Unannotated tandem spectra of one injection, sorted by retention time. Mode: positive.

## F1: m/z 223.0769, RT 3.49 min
169.0363:269
191.0010:923
192.0030:213
196.9735:161
207.0339:952
208.0358:200
209.0122:1000
210.0143:130
211.0052:156
214.9890:127

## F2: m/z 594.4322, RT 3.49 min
84.0797:105
93.0686:67
95.0859:86
107.0830:136
144.1012:253
147.1169:76
304.1392:499
305.1415:76
306.1548:1000
307.1576:110

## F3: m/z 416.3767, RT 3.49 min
147.1175:191
159.1175:163
161.1322:1000
162.1372:131
255.2104:636
256.2113:122
273.2224:910
274.2252:174
398.3418:753
399.3426:267

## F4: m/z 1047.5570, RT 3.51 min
141.0523:43
145.0462:44
163.0614:114
295.1050:54
315.2318:183
411.2900:133
429.3015:1000
430.3051:260
591.3569:192
592.3522:83

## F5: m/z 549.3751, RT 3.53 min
245.1643:163
257.1658:486
285.1601:281
299.1775:285
300.1799:603
301.1808:118
424.2603:1000
425.2621:491
547.3206:139
547.3646:246

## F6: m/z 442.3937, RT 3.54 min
148.0732:283
159.1198:246
202.0828:1000
212.2474:202
217.1152:228
238.1780:192
253.1923:228
266.2875:232
315.1711:849
423.3365:281

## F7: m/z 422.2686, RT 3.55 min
108.0794:79
130.0651:1000
131.0676:104
150.0904:37
168.1025:359
180.1024:324
286.0267:71
293.1863:66
295.1435:38
385.3095:47

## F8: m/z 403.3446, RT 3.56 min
147.1158:484
159.1174:409
173.1343:478
213.1640:635
215.1792:495
227.1809:514
253.1951:447
255.2101:469
385.3123:1000
401.3625:521

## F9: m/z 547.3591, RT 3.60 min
255.1501:386
256.1543:84
362.2231:35
422.2439:1000
423.2469:280
424.2528:39

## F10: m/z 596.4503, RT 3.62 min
95.0862:206
121.0999:117
133.1006:137
135.1148:146
144.1025:310
149.1306:180
180.1004:176
304.1404:608
306.1557:1000
307.1574:254

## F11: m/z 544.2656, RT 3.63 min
126.0870:81
171.1188:86
209.0848:94
236.0952:77
237.0318:98
255.1481:479
345.0489:89
381.0667:105
421.2410:118
422.2455:1000

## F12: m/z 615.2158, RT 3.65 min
126.0934:122
180.1015:1000
201.0537:95
339.2162:85
341.0976:81
341.1476:80
474.2989:84
556.1677:301
557.1676:131
583.2554:134

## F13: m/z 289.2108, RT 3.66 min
199.0882:604
213.1031:562
228.1274:680
229.1309:347
231.1528:191
243.1505:1000
257.1648:356
258.1736:838
259.1461:300
259.1741:200

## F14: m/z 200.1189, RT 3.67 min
106.0653:212
107.0720:144
108.0437:168
109.0519:1000
110.0558:73
155.0837:49
167.0725:33
182.0977:42
185.0827:101
198.0898:33

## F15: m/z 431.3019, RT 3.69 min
157.0995:360
161.1337:703
165.0917:1000
169.1014:370
227.1854:333
257.2128:548
271.2100:350
289.2220:367
395.2953:414
429.2958:654

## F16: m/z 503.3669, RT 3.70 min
131.0881:32
180.1022:30
255.1859:1000
256.1905:260
257.1960:36
341.3203:49
378.2558:75

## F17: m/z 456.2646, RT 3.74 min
147.0799:337
149.0968:280
159.0796:183
161.0948:215
165.0909:314
175.1132:136
187.1121:359
285.1853:276
303.1959:1000
304.1990:143

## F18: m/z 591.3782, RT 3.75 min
130.0884:159
132.0112:100
144.1021:344
162.1144:179
180.1059:164
204.1232:395
388.2305:398
389.2324:125
464.1325:1000
465.1414:212

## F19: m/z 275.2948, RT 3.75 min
88.0755:179
102.0871:125
106.0857:135
107.0905:47
109.0684:47
137.0577:99
212.2363:99
230.2482:149
256.2635:1000
257.2640:73

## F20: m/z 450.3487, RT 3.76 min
158.0834:357
175.1465:242
189.1609:235
201.1626:258
213.1625:261
215.1786:232
321.2574:385
339.2685:648
340.2687:214
414.3031:1000

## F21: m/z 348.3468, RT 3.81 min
91.0533:432
92.0575:74
119.0844:1000
120.0856:116
149.0181:68
189.0507:101
228.2318:284
238.2581:83
256.2653:655
257.2665:131

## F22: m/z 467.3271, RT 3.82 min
107.0878:104
145.1015:106
149.0947:72
149.1331:77
173.1352:86
213.1652:89
245.0791:1000
246.0768:86
407.2788:100
409.1614:240

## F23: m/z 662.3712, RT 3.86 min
121.0639:479
203.1180:225
312.1600:52
323.1772:47
324.1893:76
339.2146:46
341.1257:42
341.1865:1000
342.1898:208
409.1659:71

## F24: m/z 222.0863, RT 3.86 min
107.0484:63
117.0720:54
119.0462:106
121.0272:178
122.0346:64
149.0218:1000
150.0206:97

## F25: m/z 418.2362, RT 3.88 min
130.0652:1000
131.0683:138
152.0685:73
159.1183:66
174.0969:58
229.1350:349
289.1565:750
290.1569:146
301.1577:403
381.3125:69

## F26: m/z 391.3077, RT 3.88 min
135.1138:295
147.1167:299
157.1021:244
161.1341:302
201.1630:439
213.1611:336
215.1805:1000
309.2605:415
327.2677:708
355.2650:285

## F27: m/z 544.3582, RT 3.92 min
162.1123:618
209.1322:243
213.1664:243
227.1434:387
227.1809:225
236.0936:633
319.2443:293
337.2535:965
490.2975:1000
491.2975:320

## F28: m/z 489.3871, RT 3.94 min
175.1497:276
177.1639:284
187.1494:274
189.1634:571
201.1645:641
203.1798:204
205.1587:1000
219.1744:411
407.3308:424
425.3424:179

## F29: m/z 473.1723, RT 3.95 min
109.1014:443
119.0838:392
147.1146:325
159.1163:466
175.1494:527
177.1643:273
188.1563:302
201.1642:493
205.1593:1000
361.1326:295

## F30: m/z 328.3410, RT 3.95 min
112.0730:229
119.0528:325
123.0433:1000
131.0840:181
147.0453:291
157.0669:182
175.0388:402
185.0642:188
186.2225:866
188.1650:623

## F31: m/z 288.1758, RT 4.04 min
135.0442:1000
136.0466:165
138.0903:230
147.1100:34
153.1113:56
159.1153:55
161.0584:43
223.1478:37

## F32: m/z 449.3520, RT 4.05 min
147.1170:153
159.1171:127
171.1183:131
173.1320:109
253.1972:467
269.1889:119
271.2052:1000
272.2082:174
289.2170:496
413.3086:112

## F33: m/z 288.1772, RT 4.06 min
135.0433:1000
136.0466:74
138.0908:256
145.0701:32
153.1111:46
161.0603:37

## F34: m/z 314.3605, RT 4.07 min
145.1089:216
156.1763:177
157.1776:173
169.0641:416
174.1863:855
175.1857:244
184.2025:244
186.2233:1000
187.2232:378
298.2672:192

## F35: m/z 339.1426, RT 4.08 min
117.0323:167
119.0483:252
131.0483:102
145.0280:542
147.0446:1000
177.0551:715
195.0793:194
223.0765:568
224.0775:125
255.0995:166

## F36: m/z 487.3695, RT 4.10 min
159.1164:143
161.1344:144
175.1479:164
178.0519:310
185.1357:229
187.1494:213
196.0611:1000
201.1670:190
372.2512:161
472.3109:459

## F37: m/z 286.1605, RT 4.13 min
115.0545:191
135.0441:227
143.0492:201
151.0987:31
159.0443:53
171.0442:202
173.0601:83
201.0548:1000
202.0583:143

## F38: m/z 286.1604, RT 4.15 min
115.0537:232
135.0437:262
143.0490:251
151.0990:31
159.0444:63
171.0444:230
173.0598:91
201.0549:1000
202.0584:134

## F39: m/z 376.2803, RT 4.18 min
208.1460:158
209.1282:788
218.1285:330
219.1127:105
275.1753:442
292.2024:1000
293.1879:536
302.1870:982
303.1909:181
358.2512:107

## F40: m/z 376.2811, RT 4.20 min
125.0710:111
208.1438:192
209.1290:745
218.1299:365
219.1141:121
275.1763:354
292.2021:933
293.1879:472
302.1869:1000
303.1876:167

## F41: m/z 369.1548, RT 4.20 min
117.0339:120
145.0285:640
146.0337:89
149.0596:103
161.0605:179
177.0548:1000
178.0578:85
225.0919:101
253.0864:223
285.1119:141

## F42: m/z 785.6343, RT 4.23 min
175.1478:90
195.1371:84
339.2696:225
357.2796:1000
358.2805:344
375.2900:96
391.1169:161
415.2814:338
416.2824:107
503.3647:89

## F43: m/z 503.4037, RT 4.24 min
100.0796:244
132.1024:278
145.0291:253
189.1635:253
201.1650:253
202.1129:302
293.8293:241
297.0362:241
441.0567:284
501.3556:1000

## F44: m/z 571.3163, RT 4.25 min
135.0432:64
201.0553:676
202.0599:45
286.0854:31
286.1444:1000
287.1470:194

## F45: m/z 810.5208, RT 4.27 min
178.0905:118
196.0957:259
203.1816:116
205.1958:252
247.1679:114
354.1194:1000
355.1246:229
372.1317:271
413.2835:115
439.3632:83

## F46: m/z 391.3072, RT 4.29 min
145.1009:765
149.1322:240
199.1479:338
201.1640:222
213.1643:236
215.1802:293
309.2579:1000
310.2621:245
337.2533:204
355.2634:477

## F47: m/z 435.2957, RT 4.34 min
133.0996:418
147.1161:381
157.1018:487
161.1286:414
173.1374:347
333.2368:1000
357.2351:480
375.2497:590
396.2989:354
433.2562:860

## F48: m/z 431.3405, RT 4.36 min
143.0852:503
145.1005:783
159.1162:474
183.1166:441
197.1318:533
251.1849:477
287.2014:500
377.2859:409
395.2952:1000
413.3051:519

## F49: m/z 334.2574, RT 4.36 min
86.0938:407
87.0986:57
112.0749:280
121.1012:57
123.0434:1000
124.0486:175
142.1274:95
149.0573:82
151.0767:59
224.2031:105

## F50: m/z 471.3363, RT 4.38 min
86.0967:86
137.0599:79
165.0909:65
184.0739:1000
185.0771:103
187.1146:76
189.1299:68
196.0605:123
445.2316:88
469.2792:67

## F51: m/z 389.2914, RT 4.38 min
145.0998:462
147.1170:1000
159.1167:200
199.1490:505
211.1487:241
213.1655:424
307.2403:309
325.2528:892
326.2578:201
353.2512:237

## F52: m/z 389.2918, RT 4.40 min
145.1007:506
147.1167:1000
159.1169:228
199.1491:341
211.1490:223
213.1639:283
307.2423:318
325.2551:743
335.2382:223
353.2486:225

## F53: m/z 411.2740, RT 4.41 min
107.0454:470
133.1010:470
145.1008:527
167.0941:530
180.1005:506
197.1362:710
211.1494:850
251.1865:766
318.2802:963
395.3008:1000

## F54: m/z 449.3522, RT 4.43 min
145.1003:168
175.1469:207
177.1616:189
189.1648:496
287.2021:255
299.2372:324
305.2124:1000
306.2146:257
317.2480:507
395.2953:207

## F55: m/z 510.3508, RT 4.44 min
133.0995:204
149.1333:256
201.1629:522
215.1809:377
218.0810:474
236.0924:1000
321.2591:297
339.2680:508
492.3114:739
493.3164:269

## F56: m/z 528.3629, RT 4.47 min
201.1641:351
211.1492:347
215.1810:671
229.1585:355
236.0928:1000
321.2584:315
339.2693:769
340.2717:328
492.3119:888
493.3150:339

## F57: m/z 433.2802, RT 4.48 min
107.0846:361
119.0857:513
135.0811:440
161.1330:540
187.1473:181
253.1956:263
289.2148:221
293.1373:149
331.2231:1000
375.2479:161

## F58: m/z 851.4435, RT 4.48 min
280.2602:75
433.2545:228
434.2518:156
435.2734:228
437.1964:1000
437.2891:264
438.1958:342
438.2976:90
439.1961:95
439.3017:448

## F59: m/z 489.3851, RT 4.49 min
147.1161:725
159.1197:188
175.1474:191
177.1632:219
187.1468:622
189.1642:264
201.1640:1000
205.1594:895
219.1706:201
407.3310:188

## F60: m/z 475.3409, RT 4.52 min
121.0367:200
135.1168:77
139.0502:1000
140.0547:175
149.0963:98
165.0892:186
178.0476:100
187.1536:105
415.2919:90
473.3278:119

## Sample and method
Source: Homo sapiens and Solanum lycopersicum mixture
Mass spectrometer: maXis
Material: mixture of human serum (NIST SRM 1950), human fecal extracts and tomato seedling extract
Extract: 70/30 methanol/water, SPE Oasis HLB
Serum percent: 25
Study: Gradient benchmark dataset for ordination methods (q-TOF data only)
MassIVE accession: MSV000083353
